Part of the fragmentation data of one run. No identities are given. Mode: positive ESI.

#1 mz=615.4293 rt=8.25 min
127.108:35 144.073:35 221.138:34 243.153:53 261.090:36 274.174:35 304.894:36 317.180:36 337.101:100 426.271:35 599.668:35 606.930:56 607.440:99 613.346:44

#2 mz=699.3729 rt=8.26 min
105.032:11 117.090:11 133.085:14 175.130:10 195.145:9 204.163:8 232.847:8 233.174:12 337.102:100 338.106:31 343.153:9 354.234:8 360.186:8 381.111:10

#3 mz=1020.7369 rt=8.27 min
115.110:70 171.079:44 173.152:100 177.093:46 202.161:44 231.192:46 289.237:52 321.667:46 347.286:54 365.142:43 494.322:54 495.986:43 522.408:44 1003.741:59

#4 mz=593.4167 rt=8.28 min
113.061:29 125.978:29 133.083:34 146.094:33 222.140:29 283.178:33 318.023:33 337.101:33 365.138:40 584.926:50 585.427:100 585.933:56 591.392:33 591.433:45

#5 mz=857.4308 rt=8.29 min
117.090:48 133.083:53 175.131:54 177.090:100 233.170:43 274.177:40 365.131:56 423.192:41 481.269:51 545.231:91 546.237:40 746.344:56 853.516:40 854.510:52

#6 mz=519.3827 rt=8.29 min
115.110:17 173.154:30 177.088:24 243.171:17 269.717:16 299.239:19 301.208:15 327.755:29 377.191:17 510.890:100 511.394:39 511.896:31 513.368:41 513.869:42

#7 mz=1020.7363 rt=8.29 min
107.082:35 117.089:75 157.116:37 173.152:100 193.115:40 268.196:37 269.712:40 277.174:42 295.220:35 370.262:42 371.242:37 697.508:37 1004.751:40 1018.498:49

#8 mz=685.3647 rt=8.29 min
105.031:79 157.122:68 177.108:100 194.862:52 221.136:53 234.169:63 329.950:53 367.144:60 378.197:90 379.206:56 439.720:52 537.138:50 603.440:97 682.448:60

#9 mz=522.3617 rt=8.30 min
115.111:44 117.090:43 173.152:100 174.155:23 272.197:39 330.239:31 510.894:79 511.394:57 511.896:27 513.367:64 513.866:82 519.402:45 519.903:63 520.401:22

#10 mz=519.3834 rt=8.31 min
115.111:35 117.090:21 173.151:53 174.156:17 177.089:38 231.195:40 233.175:27 272.190:17 298.740:28 510.888:100 511.390:76 511.890:29 513.370:78 513.868:23

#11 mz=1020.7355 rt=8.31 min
173.156:87 189.154:55 232.193:55 289.235:100 349.253:60 365.138:55 495.265:55 600.282:57 605.706:87 679.479:62 946.683:55 1004.730:67 1017.494:82 1018.512:57

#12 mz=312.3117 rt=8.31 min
105.031:35 105.067:18 118.071:17 148.963:17 149.057:100 191.108:22 200.202:22 247.134:21 254.146:17 273.215:23 287.190:19 295.179:21

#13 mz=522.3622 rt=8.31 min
115.110:43 173.150:64 241.192:24 243.173:35 251.175:30 301.217:34 510.889:83 511.394:100 511.888:73 513.365:93 513.867:38 519.402:32 519.901:68 520.402:41

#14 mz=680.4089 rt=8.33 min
105.031:8 117.090:5 177.089:40 178.091:6 337.102:53 338.106:11 341.265:21 365.133:100 366.137:26 377.191:21 378.195:7 505.239:5 541.373:9 663.407:6

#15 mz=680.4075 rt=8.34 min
105.031:16 177.090:67 178.092:9 337.102:50 338.105:14 341.266:33 342.272:10 365.134:100 366.135:25 377.194:24 378.198:6 541.370:10 542.377:7 663.408:9

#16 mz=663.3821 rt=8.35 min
105.030:25 123.037:20 177.089:100 178.091:22 294.129:17 341.266:92 342.267:30 365.131:26 369.221:18 377.196:56 387.237:20 406.257:15 541.367:22 625.458:16

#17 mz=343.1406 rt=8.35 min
105.032:40 106.037:9 149.128:4 163.074:100 164.077:11 283.255:4 301.136:5 341.261:8

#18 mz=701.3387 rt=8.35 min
105.030:48 117.092:47 168.105:53 177.088:42 298.162:43 302.208:44 314.865:34 337.102:100 338.108:56 343.154:43 351.963:37 367.261:48 524.210:41 603.423:50

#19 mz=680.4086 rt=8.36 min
105.031:11 111.042:6 177.089:79 178.092:10 337.103:52 338.104:11 341.266:39 342.268:10 365.134:100 366.138:26 377.194:34 378.195:13 541.370:12 542.374:5

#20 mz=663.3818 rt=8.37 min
105.032:36 111.042:25 117.066:14 123.039:17 129.055:20 177.089:100 178.090:20 283.258:16 341.267:94 342.270:16 365.132:43 366.132:20 377.194:69 378.199:29

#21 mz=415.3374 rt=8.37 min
117.062:36 135.125:34 157.102:33 198.144:37 273.019:36 273.173:34 285.008:34 285.837:33 351.216:34 379.319:36 396.419:49 401.214:100 413.188:61 413.312:45

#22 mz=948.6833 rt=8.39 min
176.138:96 231.197:93 269.718:89 443.028:82 530.254:82 572.429:89 575.425:96 734.473:100 806.832:86 859.525:89 881.327:96 923.610:82 931.324:86 931.704:89

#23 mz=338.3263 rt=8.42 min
95.083:23 121.097:25 125.130:22 135.113:27 167.139:22 177.165:20 191.180:25 212.198:25 219.210:35 226.214:24 233.231:21 303.303:43 321.313:100 322.310:18

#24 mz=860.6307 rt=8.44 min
117.088:52 133.084:100 223.095:48 265.167:46 339.978:58 376.266:46 469.913:50 480.340:54 525.394:48 705.259:52 737.467:48 777.529:48 843.640:67 858.625:50

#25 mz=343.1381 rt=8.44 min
104.987:5 105.032:57 106.034:6 107.967:5 116.070:5 119.084:5 163.073:100 164.079:10 202.074:6 213.180:6 231.134:6 292.202:6 327.076:6 341.354:5

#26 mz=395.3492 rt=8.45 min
129.068:31 145.100:49 149.023:25 159.113:29 171.112:25 173.130:31 177.089:38 195.122:28 199.143:31 241.191:32 275.269:32 289.288:32 337.105:40 393.292:100

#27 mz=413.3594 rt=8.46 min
105.075:13 129.092:9 157.098:11 159.115:9 177.124:20 178.092:12 241.189:12 247.238:10 377.196:10 395.363:100 396.365:12 397.340:9 411.311:18 411.363:9

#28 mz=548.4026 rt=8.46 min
115.107:32 173.149:52 243.168:16 269.714:16 272.197:17 337.098:21 356.783:22 365.130:21 539.499:25 539.911:100 540.413:70 540.917:30 542.386:62 542.891:23

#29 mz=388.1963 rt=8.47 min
121.028:8 129.050:15 147.063:14 148.074:6 149.021:100 152.063:8 164.082:8 165.077:6 167.030:34 209.006:7 251.042:20 259.186:17 321.115:6 386.300:6

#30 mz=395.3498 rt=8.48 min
107.085:27 129.069:20 133.097:53 135.114:34 145.099:100 147.114:19 159.115:66 201.160:20 241.189:27 247.237:21 255.207:40 289.285:27 337.101:19 393.292:42

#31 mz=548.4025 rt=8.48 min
115.110:20 117.090:33 173.152:66 269.718:25 270.217:24 298.740:39 299.235:17 330.238:21 414.826:24 539.913:82 540.410:100 540.910:32 542.387:45 542.890:28

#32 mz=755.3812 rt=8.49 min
117.089:14 157.086:8 157.119:8 175.130:12 291.211:11 313.203:8 337.108:7 365.134:100 366.135:24 367.140:8 372.269:8 429.277:8 540.410:8 729.132:7

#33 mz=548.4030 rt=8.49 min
115.108:13 117.088:21 173.152:19 185.130:7 214.147:9 231.193:9 298.734:8 539.909:100 540.411:78 540.916:26 541.411:8 542.388:22 542.893:27 543.391:9

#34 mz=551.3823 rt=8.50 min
115.109:41 117.089:22 173.152:58 231.193:20 233.171:25 269.714:21 539.908:67 540.414:67 540.911:47 542.388:79 542.890:58 548.422:81 548.925:100 549.424:62

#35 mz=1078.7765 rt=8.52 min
93.070:41 115.113:45 117.086:43 159.136:39 173.150:70 233.175:39 244.177:50 262.973:45 289.228:100 382.838:41 717.731:45 941.660:48 1061.780:45 1075.693:45

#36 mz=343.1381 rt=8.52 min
105.000:4 105.030:36 158.960:5 163.073:100 164.078:13 165.077:4 239.142:4 328.083:5 341.260:7

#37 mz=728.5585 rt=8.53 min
133.082:8 177.111:10 233.174:10 243.145:7 337.100:100 338.104:20 344.952:7 365.132:8 366.137:7 428.297:8 431.801:8 435.245:8 453.272:9 712.571:9

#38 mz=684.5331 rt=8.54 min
177.109:20 221.136:19 306.712:24 337.098:38 338.114:49 365.125:35 366.137:46 367.141:41 407.269:19 415.254:23 579.490:26 650.518:19 667.539:100 668.544:35

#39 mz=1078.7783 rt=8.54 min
115.074:71 118.090:89 125.094:75 159.138:86 173.151:75 231.183:100 247.187:89 301.674:93 328.172:79 337.104:82 365.131:82 423.824:79 807.566:86 810.309:79

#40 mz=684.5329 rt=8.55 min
117.091:46 133.083:26 177.110:73 221.132:31 296.226:26 337.105:42 338.105:39 339.111:38 365.129:44 366.136:51 367.141:42 415.253:39 667.532:100 668.537:46

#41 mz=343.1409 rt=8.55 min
105.032:53 106.035:4 163.074:100 164.076:16 192.949:5

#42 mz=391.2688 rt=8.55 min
109.927:10 121.025:17 122.031:11 149.022:100 150.023:12 152.059:10 163.081:9 167.031:10 227.199:10 247.132:10 249.085:10 251.046:33 252.141:13 377.322:10

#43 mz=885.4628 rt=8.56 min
141.087:52 173.158:48 177.089:100 178.100:56 233.172:58 263.857:52 337.167:50 341.264:78 563.337:54 572.390:50 573.401:74 624.308:58 745.345:58 881.578:64

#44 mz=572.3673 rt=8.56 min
117.958:62 119.047:59 134.101:59 200.061:62 203.104:62 225.877:65 254.927:68 261.108:95 275.202:54 294.159:62 337.104:100 536.991:62 553.468:54 565.959:62

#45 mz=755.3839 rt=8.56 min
117.089:21 173.153:8 175.129:10 177.108:10 233.175:11 257.820:13 270.843:7 291.219:8 365.133:100 366.141:17 439.970:9 509.654:8 655.442:8 753.556:8

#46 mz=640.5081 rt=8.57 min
133.085:13 166.126:14 177.108:15 221.135:18 233.170:12 265.165:23 283.171:13 325.196:11 337.104:18 341.334:11 365.128:28 371.228:15 623.506:100 624.513:51

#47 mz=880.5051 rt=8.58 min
105.031:29 111.044:27 177.088:100 234.170:17 263.163:16 341.266:41 342.267:31 377.185:26 541.376:52 545.233:18 577.300:27 688.443:15 763.467:20 863.512:17

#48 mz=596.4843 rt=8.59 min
127.148:8 133.083:13 141.116:8 177.111:11 199.241:8 324.208:8 327.204:17 328.199:12 341.338:14 365.132:11 385.365:12 406.344:13 579.479:100 580.484:34

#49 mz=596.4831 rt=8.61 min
106.078:13 127.143:15 133.082:35 222.142:15 310.256:14 327.199:17 337.103:17 341.332:19 366.133:17 385.365:21 386.368:17 579.481:100 580.485:43 594.407:16

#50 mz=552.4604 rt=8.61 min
110.069:12 117.088:24 133.083:18 135.113:11 218.043:11 218.099:12 233.901:12 239.160:18 283.171:59 341.340:14 385.364:21 535.455:100 536.458:52 537.463:14

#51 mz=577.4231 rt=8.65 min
115.110:54 163.080:23 173.151:29 231.190:46 243.169:22 261.110:34 337.104:56 341.262:27 365.138:21 563.391:24 568.935:100 569.434:55 569.946:33 571.395:60

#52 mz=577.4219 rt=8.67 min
117.087:18 173.151:31 203.163:15 214.149:16 231.194:37 233.171:16 291.211:21 337.104:24 365.136:20 568.933:100 569.434:87 569.940:20 571.411:21 571.913:15

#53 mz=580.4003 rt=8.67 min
141.112:16 173.152:26 243.173:13 269.719:13 327.767:17 568.931:44 569.436:32 569.934:19 571.408:23 571.914:26 577.407:65 577.447:78 577.948:100 578.409:41

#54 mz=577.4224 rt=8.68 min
115.110:18 117.091:11 173.150:42 175.131:12 231.191:11 269.715:10 289.234:9 299.242:9 337.101:13 568.932:100 569.433:62 569.930:21 571.411:31 571.913:16

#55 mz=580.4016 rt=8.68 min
115.108:16 117.089:17 173.152:58 231.191:17 301.211:18 568.932:41 569.433:40 569.935:25 571.410:37 571.907:28 572.410:12 577.441:97 577.945:100 578.447:54

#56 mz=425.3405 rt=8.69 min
99.080:21 129.984:18 135.111:20 141.111:18 161.012:21 167.150:19 173.135:21 178.112:20 254.102:27 309.284:20 365.155:20 367.990:20 409.366:25 423.196:100

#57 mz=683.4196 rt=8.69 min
115.076:9 155.089:9 272.193:9 279.842:9 292.127:9 308.236:9 337.103:58 338.106:52 365.136:100 366.137:85 367.143:17 501.541:9 663.449:13 664.453:9

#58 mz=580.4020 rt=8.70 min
115.111:13 141.113:11 173.152:27 231.193:20 233.176:9 269.717:21 568.931:46 569.433:49 569.935:17 571.409:27 571.911:19 577.446:83 577.948:100 578.448:61

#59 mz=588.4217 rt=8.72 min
111.041:13 129.053:14 201.109:26 202.115:9 313.235:100 314.239:31 329.156:8 330.159:7 331.246:11 365.131:7 441.281:7 459.294:8 571.417:24 572.420:12

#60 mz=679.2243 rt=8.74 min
337.103:59 338.105:8 365.134:100 366.137:24

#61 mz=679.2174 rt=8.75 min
337.103:57 338.105:13 365.134:100 366.136:29 367.139:4

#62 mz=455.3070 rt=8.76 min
141.115:7 164.102:6 174.945:6 175.014:100 176.015:10 193.021:10 195.034:6 214.963:6 239.146:7 299.248:7 315.170:6 413.179:9 435.362:5 437.372:6

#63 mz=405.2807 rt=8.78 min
105.069:9 107.084:8 121.023:14 122.031:9 149.023:100 150.023:25 151.023:8 195.123:9 251.045:29 269.245:12 337.107:13 365.133:15 366.146:9 397.217:12

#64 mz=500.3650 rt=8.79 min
95.082:5 141.161:8 157.109:5 175.014:100 176.021:13 177.088:8 193.025:8 315.169:32 321.247:5 365.133:6 417.203:5 455.322:15 456.325:7 461.308:5

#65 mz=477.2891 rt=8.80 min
116.053:30 122.009:30 135.109:30 141.111:34 149.019:41 176.017:34 196.995:61 203.025:39 236.934:30 337.152:100 338.152:58 461.348:35 475.314:54 475.377:31

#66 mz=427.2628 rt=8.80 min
97.095:38 191.161:36 199.137:41 231.203:38 269.186:31 272.042:34 273.033:30 307.262:50 311.936:48 341.310:30 371.231:31 387.212:31 409.350:59 425.286:100

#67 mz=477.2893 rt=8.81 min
121.066:12 149.019:19 176.021:22 177.028:11 197.013:12 197.999:13 212.142:14 231.001:12 235.056:12 337.151:100 338.155:24 435.366:16 463.407:12 475.384:15

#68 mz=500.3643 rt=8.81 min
141.162:4 175.013:100 176.017:14 177.086:4 193.024:5 315.170:54 316.173:9 377.200:4 455.322:18 461.316:4

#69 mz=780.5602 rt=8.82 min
115.112:14 117.090:9 173.151:21 174.153:7 177.112:9 233.168:7 337.100:10 365.133:100 366.136:23 387.270:8 445.308:10 611.361:7 772.580:7 777.546:7

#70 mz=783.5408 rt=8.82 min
115.110:11 117.089:6 173.150:22 175.129:9 231.193:6 233.173:5 365.134:100 366.137:36 367.131:5 389.233:5 780.593:44 780.678:5 781.094:45 781.595:28

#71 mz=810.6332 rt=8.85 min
145.120:100 163.075:23 175.014:31 177.086:15 217.179:51 289.234:47 315.175:14 343.151:15 361.290:23 455.321:28 505.407:28 577.465:15 793.638:23 808.680:15

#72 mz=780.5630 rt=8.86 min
115.109:14 117.088:15 173.151:30 177.110:7 231.193:19 291.212:11 297.284:7 308.225:7 325.189:8 365.134:100 366.135:15 370.270:8 778.664:15 778.703:11

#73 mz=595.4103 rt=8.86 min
112.086:12 113.089:9 115.109:24 141.111:100 173.151:13 174.151:13 175.017:7 193.026:7 231.193:11 233.173:10 284.270:8 456.332:11 593.445:11 593.515:9

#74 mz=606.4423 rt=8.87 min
115.110:34 173.152:45 175.127:14 231.195:20 298.736:14 365.132:17 495.294:15 597.954:91 598.453:100 598.960:30 599.457:16 600.429:37 600.934:21 604.461:13

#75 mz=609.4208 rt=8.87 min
115.109:7 173.150:32 423.359:43 424.362:15 597.950:28 598.452:19 598.951:15 600.433:20 600.936:18 601.933:8 606.464:90 606.966:80 607.416:100 607.466:40

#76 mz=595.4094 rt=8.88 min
105.032:7 112.085:17 113.091:8 141.111:100 142.118:10 173.152:19 174.151:7 175.014:12 231.190:9 269.721:7 270.212:7 289.235:8 365.131:9 593.501:8

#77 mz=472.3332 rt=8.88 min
175.013:100 176.017:9 193.025:8 315.170:28 316.171:6 455.322:11

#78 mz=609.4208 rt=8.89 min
115.109:10 173.152:14 175.130:5 327.755:5 495.287:7 597.951:16 598.452:20 598.953:8 600.432:9 600.931:12 606.467:69 606.968:51 607.415:100 607.464:32

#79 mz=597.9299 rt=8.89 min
112.086:18 115.109:15 117.089:9 141.111:100 145.163:10 173.149:27 231.196:17 243.174:14 269.719:14 270.223:9 327.250:17 411.280:9 525.378:9 595.428:24

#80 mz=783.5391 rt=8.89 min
115.109:6 117.090:9 173.153:16 175.129:7 233.173:10 365.133:100 366.135:21 367.142:12 455.322:13 456.338:7 772.086:6 780.592:82 781.090:98 781.594:51

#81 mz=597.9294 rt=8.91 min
101.094:14 115.109:24 141.111:100 173.154:39 175.013:12 214.150:26 225.072:15 231.191:29 233.171:16 234.172:12 269.716:35 327.758:18 347.277:14 595.430:32

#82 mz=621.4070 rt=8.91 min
185.129:50 212.173:43 227.202:46 238.113:39 290.237:43 307.252:45 327.247:41 329.961:50 337.101:45 365.127:43 612.467:43 618.289:41 619.414:100 619.495:41

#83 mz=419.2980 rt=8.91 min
105.039:10 127.148:30 134.071:8 149.021:100 167.034:7 183.210:8 195.123:7 269.872:8 270.251:8 293.176:10 337.099:12 353.105:7 401.217:17 417.189:26

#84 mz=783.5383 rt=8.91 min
115.109:6 117.090:10 173.151:17 174.157:5 175.012:5 231.190:7 233.170:4 365.134:100 366.137:17 367.139:6 780.095:5 780.594:38 781.095:62 781.594:36

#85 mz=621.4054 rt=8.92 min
149.051:31 175.126:30 199.016:26 233.169:25 243.177:28 270.218:30 272.189:34 336.745:33 337.106:34 358.223:33 366.138:26 555.423:30 619.407:100 619.903:51

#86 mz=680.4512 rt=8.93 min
327.076:11 328.083:6 337.102:65 338.106:14 365.133:100 366.135:43 383.138:23 439.199:21 440.205:11 495.264:16 607.389:6 663.452:56 664.456:23 665.458:8

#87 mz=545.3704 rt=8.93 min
111.114:53 185.113:97 186.114:42 255.230:47 261.138:71 265.080:87 297.270:50 338.105:45 387.795:50 405.230:82 477.302:100 500.366:58 512.419:50 543.377:47

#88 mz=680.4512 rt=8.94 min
327.074:17 337.103:45 338.105:9 365.134:100 366.135:37 367.138:6 383.137:29 384.139:10 439.201:13 440.206:7 495.266:9 607.385:6 663.452:32 664.454:20

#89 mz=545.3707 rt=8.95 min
149.133:56 165.051:42 171.098:50 175.005:54 177.088:50 185.112:63 211.199:44 253.210:42 265.078:100 309.273:42 315.158:44 365.141:63 503.457:62 543.390:67

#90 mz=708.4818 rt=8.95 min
251.049:4 327.078:7 365.134:100 366.136:23 367.141:6 383.138:8 439.202:12 440.208:4 495.262:6 663.447:11 664.452:8

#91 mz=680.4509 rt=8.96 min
327.074:10 337.103:51 338.104:7 365.134:100 366.137:20 367.137:5 383.138:12 439.200:8 440.203:4 495.264:8 608.397:4 663.451:38 664.456:23 665.455:6

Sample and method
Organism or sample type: Homo sapiens
Mass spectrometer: maXis
Material: skin swab
Project: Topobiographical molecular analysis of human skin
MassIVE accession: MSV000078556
